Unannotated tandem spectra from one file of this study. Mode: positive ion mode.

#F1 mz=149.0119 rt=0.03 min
strong | 84.9603 102.9707 121.0287
weak | 120.9811 105.9633

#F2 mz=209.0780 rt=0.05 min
strong | 209.0785 81.0705 95.0859 107.0860
weak | 121.1015 163.1119 149.0962 56.9656 135.0807 69.0706 153.0912 84.9604 191.1427 193.1226

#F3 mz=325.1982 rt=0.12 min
strong | 223.0943 229.0749 325.1971 247.0856 307.1584 165.0888 215.0596 195.0995 217.0749 243.0905 261.1010 237.1099 231.0907 251.1254

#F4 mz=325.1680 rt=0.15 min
strong | 325.1679 229.0748 223.0943 247.0852 165.0889 307.1576 243.0900 231.0901
weak | 251.1255 237.1095 261.1010 217.0750 213.0798 193.0835

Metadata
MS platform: Q Exactive
Preparation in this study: Chemical standards in plate wells, analysed by LC-MS/MS on a Q Exactive.
This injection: method: Q Exactive, re-run after instrument repair; run type: standard; material: chemical standards (plate 2)
Data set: MSMS-Chooser - GNPS00002 CORRECT
